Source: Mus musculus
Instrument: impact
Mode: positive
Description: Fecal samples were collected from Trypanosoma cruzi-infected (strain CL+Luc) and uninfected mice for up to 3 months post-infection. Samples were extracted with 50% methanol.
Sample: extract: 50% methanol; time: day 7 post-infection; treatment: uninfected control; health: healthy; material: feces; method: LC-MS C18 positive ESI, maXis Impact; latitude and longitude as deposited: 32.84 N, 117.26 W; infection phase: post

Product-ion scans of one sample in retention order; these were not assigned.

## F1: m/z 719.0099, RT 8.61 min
strong (>30%): 117.0958 175.1362 233.1775 157.1272 103.0443 115.0797 99.0853 108.0905
medium (5-30%): 186.1264 447.2916 433.2397 505.3368 607.3672 157.1068 665.4048 491.2768 549.3287 389.2524

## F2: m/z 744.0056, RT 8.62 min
strong (>30%): 117.0954 175.1368 233.1787 389.2517 186.1292 651.3928 535.3096 709.4372 447.2944 419.2247 157.1080 99.0845 157.1265 593.3538 477.2681
medium (5-30%): 505.3359 103.0434 108.0906

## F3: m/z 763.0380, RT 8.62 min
strong (>30%): 175.1369 117.0956 759.5132 99.0856 233.1783 157.1237 186.1277 115.0800 103.0429 447.2911
medium (5-30%): 760.0112 753.4728 695.4150 579.3399 521.2955 405.2118 759.0065 759.8641

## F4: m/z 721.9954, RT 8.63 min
strong (>30%): 117.0956 175.1375 233.1775 389.2521 186.1278 607.3640 491.2831 665.4073 549.3211 433.2425 447.2924 157.1268 331.2118 505.3348 99.0860 157.1078 375.2003 115.0796

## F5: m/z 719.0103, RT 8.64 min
strong (>30%): 117.0959 175.1365 233.1781 103.0446 549.3248 99.0862
medium (5-30%): 447.2933 87.0500 491.2849 433.2422 157.1245 607.3658 108.0908 161.0845 186.1284 665.4124 115.0799 389.2546

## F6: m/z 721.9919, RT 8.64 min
strong (>30%): 117.0955 175.1372 447.2942 389.2534 491.2852 433.2437 607.3663 549.3240 186.1277 665.4077 157.1274 99.0853 233.1787 313.2005
medium (5-30%): 103.0436 375.1993 115.0815 331.2123

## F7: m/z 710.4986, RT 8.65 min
strong (>30%): 117.0959 175.1380 103.0433 115.0803 233.1779 99.0851
medium (5-30%): 491.2872 665.4112 157.1273 433.2419 161.0842 607.3644 375.2002 707.4790 133.0909 707.9673 549.3199 666.4117

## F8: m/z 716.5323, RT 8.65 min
strong (>30%): 117.0957 175.1366 714.4800 233.1795 713.7944 389.2542 157.1261 115.0802 714.9822 103.0440 491.2850 713.4645 186.1284 665.4058
medium (5-30%): 433.2455 549.3207 375.2027 714.1335

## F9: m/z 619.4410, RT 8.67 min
strong (>30%): 117.0947 175.1370 389.2501 447.2952 233.1788 505.3376 157.1256 87.0504 331.2126 99.0866 133.0916 313.2026 539.3033
medium (5-30%): 539.9998 597.3453 481.2621 177.1156 558.0165

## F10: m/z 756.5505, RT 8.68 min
strong (>30%): 117.0958 175.1361 233.1772 99.0854 157.1266 115.0797 389.2515 108.0908 447.2884 565.3553
medium (5-30%): 681.4348 507.3147 87.0487 186.1272 623.4000 157.1083 682.4529 449.2733

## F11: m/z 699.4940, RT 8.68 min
strong (>30%): 117.0959 175.1385 117.0597 389.2559 389.2202 621.3828 505.3037 115.0797 563.3411 505.3363 679.4215 447.2546 233.1802 447.2969 186.1279 157.1231
medium (5-30%): 99.0835 108.0917

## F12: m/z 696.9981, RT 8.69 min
strong (>30%): 117.0959 175.1364 233.1782 447.2592 447.2939 99.0866 117.0594 389.2503 115.0805
medium (5-30%): 87.0490 157.1266 505.2972 563.3445 186.1273 505.3294 670.4620 621.3813 313.2029

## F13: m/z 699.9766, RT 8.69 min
strong (>30%): 117.0960 447.2934 175.1377 389.2199 389.2490 505.3052 157.1257 447.2556 563.3498 679.4292 670.4635 331.2108 233.1775 117.0586 186.1281 99.0853
medium (5-30%): 371.2430 670.9622

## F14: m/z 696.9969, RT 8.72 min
strong (>30%): 117.0955 175.1372 233.1775 447.2589 157.1259 389.2531 679.4336 99.0850
medium (5-30%): 563.3435 621.3864 447.2912 505.3338 115.0804 117.0600 157.1080 389.2157 505.3036 313.1997

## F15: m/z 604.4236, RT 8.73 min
strong (>30%): 117.0963 175.1364 389.2479 447.2877 505.3359 233.1787 89.0652 437.2392 313.1996 563.3766 133.0923 331.2097
medium (5-30%): 115.0803 433.2719 99.0869 87.0485 495.2886 549.3455

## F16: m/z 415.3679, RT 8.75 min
strong (>30%): 151.0795
medium (5-30%): 191.1100 152.0831 177.0946 205.1280
weak (<5%): 123.0852

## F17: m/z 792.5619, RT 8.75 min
strong (>30%): 175.1370 117.0952 233.1766 157.1250 186.1289 753.4599 99.0844 389.2528 447.2935 115.0801 695.4193
medium (5-30%): 103.0433 637.3756 463.2525 521.2933 579.3372 87.0489 505.3345

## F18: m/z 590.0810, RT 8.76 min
strong (>30%): 117.0952 389.2527 447.2948 175.1379 567.3376 505.3385 393.2152 115.0805 177.1128
medium (5-30%): 313.1998 563.3789 157.1265 89.0650 133.0911 233.1801 487.3312 371.2424 509.2975

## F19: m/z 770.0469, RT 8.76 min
strong (>30%): 117.0959 175.1361 233.1785 157.1262 157.1081 99.0853 103.0437 186.1285
medium (5-30%): 389.2525 767.4800 115.0801 447.2949 651.3941 709.4341 87.0493 505.3357 419.2270 535.3122

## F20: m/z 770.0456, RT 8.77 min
strong (>30%): 117.0956 175.1370 233.1781 157.1263 103.0437 767.4797 389.2536 709.4375 447.2954 99.0860 115.0799 651.3938 157.1089
medium (5-30%): 505.3356 87.0492 108.0915 535.3122 186.1280

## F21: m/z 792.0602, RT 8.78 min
strong (>30%): 175.1375 117.0952 233.1788 99.0857 389.2526 157.1256 695.4226
medium (5-30%): 115.0798 157.1085 186.1284 447.2923 103.0440 405.2153 753.4642 108.0910 637.3734 505.3398 313.2020

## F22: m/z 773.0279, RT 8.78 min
strong (>30%): 117.0958 175.1367 447.2933 186.1286 535.3116 767.4780 389.2532 157.1257 477.2695 593.3522 709.4341 157.1093 505.3343 99.0855 419.2269 233.1773 331.2109 103.0439

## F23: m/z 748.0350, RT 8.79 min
strong (>30%): 117.0954 175.1370 745.1824 745.5149 744.8492 157.1257 233.1773 447.2973 186.1280 103.0446 389.2574 115.0799 99.0852
medium (5-30%): 745.8495 433.2419 723.4539 137.1124 108.0909

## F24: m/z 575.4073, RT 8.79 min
strong (>30%): 447.2913 117.0955 133.0924 175.1363 505.3286 389.2516 349.1871 331.2150 563.3723 313.2012 233.1804 87.0503 177.1171
medium (5-30%): 573.3918 255.1607 390.2549 573.3512 465.2704

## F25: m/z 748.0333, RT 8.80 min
strong (>30%): 117.0959 175.1369 744.8436 233.1781 447.2945 607.3692 157.1266 745.1796 389.2520 745.5198 108.0910 723.4541 186.1278 103.0436 99.0851
medium (5-30%): 87.0499 665.4108 433.2419

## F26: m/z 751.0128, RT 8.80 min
strong (>30%): 175.1371 117.0953 389.2551 447.2936 723.4550 747.4887 157.1075 157.1272 747.8242 665.4054 186.1278 607.3687 549.3273 233.1792 433.2442 491.2853 505.3379 375.2004

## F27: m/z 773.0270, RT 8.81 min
strong (>30%): 117.0959 175.1373 767.4773 389.2528 447.2935 233.1786 535.3129 505.3364 709.4338 593.3529 419.2253 99.0852 157.1264 186.1284 651.3959 331.2101
medium (5-30%): 115.0795 477.2669

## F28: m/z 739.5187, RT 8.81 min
strong (>30%): 117.0957 175.1367 157.1266 233.1790 99.0855 447.2925 103.0446 115.0795 433.2425 505.3382 665.4105 737.4986
medium (5-30%): 87.0491 491.2836 161.0854 389.2539 467.3155 736.5109

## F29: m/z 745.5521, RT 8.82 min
strong (>30%): 117.0956 175.1366 447.2955 233.1779 389.2523 157.1278 186.1293 505.3380 665.4080 723.4496
medium (5-30%): 549.3234 115.0800 375.2027 157.1083 99.0856 563.3727 607.3658 103.0437

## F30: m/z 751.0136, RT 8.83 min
strong (>30%): 117.0962 175.1364 665.4133 389.2553 447.2961 186.1293 233.1794 723.4509 433.2440 549.3274 747.8244 505.3385 115.0802 375.2036 491.2830 157.1097 747.4825 748.1572

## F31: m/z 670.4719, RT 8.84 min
strong (>30%): 447.2939 117.0958 389.2542 175.1368 505.3345 563.3763 621.4222
medium (5-30%): 331.2102 233.1790 157.1271 313.2020 448.2985 186.1270 390.2556 371.2429 506.3403 115.0793 157.1073

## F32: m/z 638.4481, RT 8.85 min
strong (>30%): 117.0955 447.2950 389.2525 175.1372 133.0909 505.3348 597.3456 563.3718 87.0504 99.0839
medium (5-30%): 331.2141 233.1810 481.2644 539.3107 115.0797 621.4111 157.1248 313.2016

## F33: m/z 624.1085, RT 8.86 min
strong (>30%): 622.0314
medium (5-30%): 117.0950 175.1375 133.0912 389.2538 447.2947 505.3420 437.2373 115.0793 87.0498 540.0056 611.3632 157.1276 563.3766 621.4224 233.1768 108.0896 553.3248

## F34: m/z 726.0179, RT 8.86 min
strong (>30%): 117.0959 175.1373 233.1793 157.1260 87.0505
medium (5-30%): 99.0861 389.2548 505.3344 117.0585 108.0913 447.2570 115.0807 679.4324 621.3992 447.2967 186.1255 563.3392 175.0999

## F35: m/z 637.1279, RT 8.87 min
strong (>30%): 117.0965 175.1378 447.2958 133.0913 389.2543 505.3403 563.3727 115.0797 621.4195 597.3413 99.0860 481.2622 539.3111 635.0725 331.2119 313.2003
medium (5-30%): 233.1790 177.1171

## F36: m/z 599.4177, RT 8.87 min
strong (>30%): 596.3943 117.0952 596.0627 596.7297 175.1359 505.3347 133.0903 447.2942 389.2522
medium (5-30%): 87.0498 563.3785 597.0600 363.1678 157.1281 331.2144 233.1789 115.0798 313.1980

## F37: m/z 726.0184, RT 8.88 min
strong (>30%): 117.0957 175.1372 157.1266 447.2918 233.1771 389.2532 563.3442
medium (5-30%): 87.0501 447.2598 505.3045 186.1269 117.0588 389.2162 621.3845 108.0910 157.1087 99.0849 115.0801

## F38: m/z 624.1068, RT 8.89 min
strong (>30%): 622.0305 117.0954
medium (5-30%): 447.2955 175.1371 611.3618 505.3350 389.2517 133.0914 563.3800 437.2371 621.4237 553.3174 371.2409 99.0863 331.2112 87.0501 433.2596 115.0805

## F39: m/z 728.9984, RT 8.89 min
strong (>30%): 117.0956 175.1367 389.2529 563.3424 447.2599 447.2914 233.1783 621.3825 186.1274 117.0596 505.3066
medium (5-30%): 679.4294 389.2172 157.1269 157.1083 115.0804 99.0850 313.1998

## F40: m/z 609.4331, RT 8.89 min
strong (>30%): 117.0957 447.2939 389.2531 175.1362 133.0903 505.3363 567.3367 157.1258 313.1997 331.2109
medium (5-30%): 393.2122 563.3790 509.2947 115.0801 411.2515 371.2349 177.1148 233.1793

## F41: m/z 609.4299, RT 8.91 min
strong (>30%): 117.0955 447.2925 389.2533 505.3356 175.1363 393.2130 133.0893 509.2894 177.1176 563.3798 233.1783 99.0860 331.2101
medium (5-30%): 87.0495 157.1265 313.2009 567.3364 89.0651

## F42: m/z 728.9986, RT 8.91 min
strong (>30%): 117.0955 175.1371 389.2513 447.2927 447.2578 505.3342 233.1776 505.3001 117.0597 157.1270 679.4271 563.3398 115.0798 389.2172 563.3728 157.1095 186.1274 621.3881

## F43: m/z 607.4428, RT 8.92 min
strong (>30%): 117.0961 389.2549 447.2986 505.3307 175.1376 393.2086 563.3818 133.0903 451.2528 115.0795 89.0650 605.3798 144.0831 567.3373 371.2386 509.2931 233.1784 390.2530

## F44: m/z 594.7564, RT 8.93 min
strong (>30%): 117.0952 447.2975 581.3516 389.2500 505.3388 563.3712 133.0890 87.0487 175.1376
medium (5-30%): 157.1271 349.1866 233.1767 115.0801 407.2314 476.3018 99.0853 331.2119 177.1167

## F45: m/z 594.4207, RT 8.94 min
strong (>30%): 117.0957 175.1371 389.2514 505.3362 447.2906 581.3555 133.0900 563.3745 99.0850
medium (5-30%): 349.1842 313.2028 87.0512 523.3081 371.2381 331.2097 157.1265 233.1799 177.1167

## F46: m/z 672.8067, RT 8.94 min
strong (>30%): 670.4581 670.9592
medium (5-30%): 669.4489 117.0961 175.1368 669.9542 133.0913 115.0807 177.1164 89.0652 99.0857 157.1261 233.1776 87.0495 447.2860 463.2872 419.2672 609.3774

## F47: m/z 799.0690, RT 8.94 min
strong (>30%): 117.0960 175.1370 233.1780 157.1265 186.1279 447.2944 99.0862 103.0435 709.4390 115.0792 389.2534 108.0918
medium (5-30%): 651.3934 767.4807 157.1091 505.3402 593.3528 419.2297

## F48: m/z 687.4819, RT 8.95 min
strong (>30%): 117.0956 175.1374 233.1771 133.0899 115.0801 99.0859
medium (5-30%): 87.0497 629.7523 157.1277 447.2955 505.3327 166.0925 177.1169 629.4250 563.3744 389.2525 630.0875 621.4131

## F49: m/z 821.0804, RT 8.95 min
strong (>30%): 175.1372 117.0960 233.1788 157.1268 157.1072 99.0849 186.1273 115.0803 389.2531 447.2933 103.0452
medium (5-30%): 695.4238 817.5546 505.3351 811.5015 637.3782 753.4605 621.4148

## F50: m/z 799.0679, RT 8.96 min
strong (>30%): 117.0955 175.1370 233.1787 157.1252 447.2943 115.0796 103.0441
medium (5-30%): 389.2510 767.4764 186.1278 651.3981 593.3513 99.0862 709.4373 505.3366 535.3082 477.2696 419.2273

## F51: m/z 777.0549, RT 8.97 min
strong (>30%): 117.0960 175.1369 233.1782 157.1264 447.2983 389.2513 103.0449 215.1488 723.4499 115.0811 665.4076 186.1285
medium (5-30%): 108.0911 549.3246 99.0855 607.3689 433.2398 505.3372

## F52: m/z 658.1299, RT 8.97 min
strong (>30%): 117.0957 175.1369 133.0898 115.0796 177.1171 157.1269 89.0655 447.2950 233.1756 87.0497 99.0854
medium (5-30%): 391.2325 563.3750 389.2513 637.4149 505.3380 144.0822 581.3590

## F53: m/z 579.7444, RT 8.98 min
strong (>30%): 117.0954 389.2527 447.2928 331.2121 363.2017 133.0906 505.3388 313.2031 299.1411 563.3754 175.1342 479.2863 87.0514 99.0858 157.1245 177.1184 421.2490
medium (5-30%): 115.0793

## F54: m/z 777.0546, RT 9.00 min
strong (>30%): 117.0955 175.1366 233.1781 157.1253 103.0438 389.2537
medium (5-30%): 447.2962 157.1096 665.4156 186.1290 99.0851 505.3356 161.0852 723.4536 108.0904 433.2429 115.0803 549.3236

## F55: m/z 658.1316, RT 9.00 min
strong (>30%): 117.0954 175.1367 447.2977 157.1267 133.0904 115.0794 389.2484 505.3354 87.0504 233.1793 99.0852 89.0648 621.4186 597.3471 177.1180 655.3959 563.3737
medium (5-30%): 331.2128

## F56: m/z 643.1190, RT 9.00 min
strong (>30%): 117.0955 175.1371 133.0910 177.1160 157.1259 99.0860 233.1794 89.0648 115.0799 477.3075
medium (5-30%): 563.3748 621.4233 551.3386 389.2503 447.2951 507.3149 144.0822 463.2907

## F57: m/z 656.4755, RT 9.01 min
strong (>30%): 117.0956 175.1361 133.0905 447.2967 115.0796 157.1264 389.2527 177.1171 99.0858 233.1783
medium (5-30%): 563.3748 331.2130 621.4178 87.0492 89.0655 505.3304 313.1977 654.4257

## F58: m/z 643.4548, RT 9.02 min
strong (>30%): 117.0960 175.1361 133.0907 447.2942 177.1166 157.1279 505.3376 99.0852 87.0494 389.2494
medium (5-30%): 89.0635 115.0795 233.1790 563.3789 144.0818 433.2780 611.3585 640.4099

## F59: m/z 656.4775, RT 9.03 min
strong (>30%): 117.0960 175.1373 133.0906 505.3374 447.2957 99.0859 389.2538 563.3774 177.1159 654.4229 233.1773 654.7652 115.0812
medium (5-30%): 597.3466 654.0817 481.2634 87.0496 539.3073

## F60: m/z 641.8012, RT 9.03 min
strong (>30%): 117.0949 175.1376 133.0907 447.2943 233.1776 389.2519 99.0856 89.0659 505.3361 115.0791 563.3777 639.4072 177.1167 87.0499 621.4213
medium (5-30%): 491.3064 611.3597 331.2130
